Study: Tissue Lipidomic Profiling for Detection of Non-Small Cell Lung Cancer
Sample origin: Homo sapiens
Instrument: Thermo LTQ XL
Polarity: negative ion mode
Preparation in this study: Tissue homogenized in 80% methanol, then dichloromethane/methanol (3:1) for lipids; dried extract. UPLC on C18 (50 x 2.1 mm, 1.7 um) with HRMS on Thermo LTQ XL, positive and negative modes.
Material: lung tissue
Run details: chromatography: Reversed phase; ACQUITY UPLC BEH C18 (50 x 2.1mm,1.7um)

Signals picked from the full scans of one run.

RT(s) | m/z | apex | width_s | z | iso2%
936 | 226.9658 | 9.3e4 | 25 | - | -
936 | 310.0897 | 8.8e4 | 6 | - | -
936 | 355.0864 | 8.6e4 | 8 | - | -
937 | 181.0643 | 2.3e5 | 42 | - | -
937 | 181.0792 | 2.2e5 | 29 | - | -
937 | 548.1503 | 1.3e5 | 13 | - | -
937 | 455.0762 | 9.9e4 | 5 | - | -
937 | 112.9882 | 8.7e4 | 13 | - | -
937 | 472.1317 | 8.6e4 | 27 | - | -
937 | 341.0818 | 7.7e4 | 9 | - | -
938 | 305.9371 | 1.8e5 | 7 | - | -
938 | 1121.9229 | 1.2e5 | 7 | 1 | -
938 | 181.1371 | 9.4e4 | 93 | - | -
940 | 898.0633 | 9.7e4 | 6 | - | -
941 | 146.0237 | 7.5e5 | 10 | - | -
941 | 1095.9079 | 1.6e5 | 7 | 1 | -
941 | 1119.8830 | 1.4e5 | 5 | - | -
941 | 285.9672 | 1.0e5 | 13 | - | -
941 | 817.5438 | 9.7e4 | 5 | - | -
941 | 112.9881 | 8.1e4 | 14 | - | -
941 | 152.0343 | 7.7e4 | 135 | - | -
946 | 201.9403 | 2.4e5 | 13 | - | -
946 | 158.8851 | 8.2e4 | 29 | - | -
948 | 146.0237 | 7.0e5 | 7 | - | -
949 | 1094.9198 | 1.3e5 | 5 | 1 | -
950 | 198.9413 | 2.1e5 | 13 | - | -
950 | 181.0644 | 1.8e5 | 8 | - | -
950 | 206.9420 | 1.5e5 | 14 | - | -
951 | 115.9195 | 2.5e5 | 15 | - | -
952 | 202.9392 | 2.3e5 | 14 | - | -
953 | 200.9395 | 1.5e5 | 13 | - | -
953 | 174.8285 | 1.1e5 | 16 | - | -
956 | 930.8504 | 7.7e4 | 5 | - | -
957 | 195.0245 | 5.9e5 | 8 | - | -
957 | 154.9728 | 4.5e5 | 8 | - | -
957 | 475.2554 | 2.4e5 | 7 | 1 | -
957 | 152.9771 | 2.1e5 | 8 | - | -
957 | 1123.9386 | 1.3e5 | 6 | 1 | -
957 | 262.8801 | 8.7e4 | 13 | - | -
957 | 310.9314 | 7.8e4 | 44 | - | -
958 | 181.0793 | 2.0e5 | 15 | - | -
958 | 1097.9241 | 1.4e5 | 6 | 1 | -
958 | 736.1373 | 1.3e5 | 10 | 1 | -
958 | 285.9672 | 1.0e5 | 19 | - | -
958 | 956.8664 | 8.5e4 | 8 | - | -
958 | 378.9188 | 8.1e4 | 31 | - | -
960 | 181.0639 | 2.6e5 | 12 | - | -
962 | 1108.8688 | 1.4e5 | 6 | 1 | -
965 | 146.0237 | 7.0e5 | 14 | - | -
966 | 119.0337 | 1.0e5 | 44 | - | -
970 | 146.0237 | 7.2e5 | 5 | - | -
970 | 181.0793 | 2.1e5 | 16 | - | -
973 | 545.0716 | 9.0e4 | 63 | - | -
975 | 181.0626 | 2.8e5 | 9 | - | -
975 | 249.9637 | 1.0e5 | 13 | - | -
977 | 139.0060 | 2.9e5 | 73 | - | -
978 | 146.0237 | 7.4e5 | 14 | - | -
978 | 1136.8997 | 7.7e4 | 5 | - | -
979 | 181.0793 | 2.2e5 | 24 | - | -
981 | 115.9194 | 2.7e5 | 20 | - | -
982 | 181.0629 | 2.5e5 | 27 | - | -
986 | 112.9884 | 1.1e5 | 42 | - | -
988 | 377.1110 | 8.3e4 | 37 | - | -
995 | 137.0345 | 1.1e5 | 164 | - | -
995 | 174.8281 | 1.1e5 | 6 | - | -
996 | 146.0237 | 7.7e5 | 15 | - | -
1006 | 341.1264 | 1.4e5 | 14 | - | -
1008 | 181.0032 | 9.2e4 | 21 | - | -
1009 | 115.9195 | 2.8e5 | 21 | - | -
1014 | 146.0237 | 7.6e5 | 24 | - | -
1018 | 181.0644 | 2.0e5 | 24 | - | -
1021 | 181.0793 | 2.4e5 | 36 | - | -
1022 | 101.0230 | 1.4e5 | 20 | - | -
1022 | 119.0336 | 1.1e5 | 13 | - | -
1024 | 112.9882 | 9.1e4 | 32 | - | -
1027 | 139.0060 | 3.0e5 | 39 | - | -
1029 | 377.1112 | 8.7e4 | 13 | - | -
1031 | 101.0230 | 1.3e5 | 21 | - | -
1039 | 146.0237 | 7.3e5 | 25 | - | -
1039 | 181.0794 | 2.3e5 | 31 | - | -
1045 | 377.0610 | 1.2e5 | 19 | - | -
1050 | 139.0059 | 3.2e5 | 6 | - | -
1050 | 174.8280 | 1.0e5 | 16 | - | -
1051 | 102.9554 | 1.6e5 | 21 | - | -
1052 | 115.9195 | 3.2e5 | 46 | - | -
1052 | 681.3170 | 8.2e4 | 10 | - | -
1052 | 417.1260 | 7.9e4 | 51 | - | -
1053 | 146.0237 | 8.2e5 | 24 | - | -
1056 | 102.9553 | 1.4e5 | 6 | - | -
1061 | 377.1114 | 1.2e5 | 14 | - | -
1079 | 158.8922 | 1.9e5 | 71 | - | -
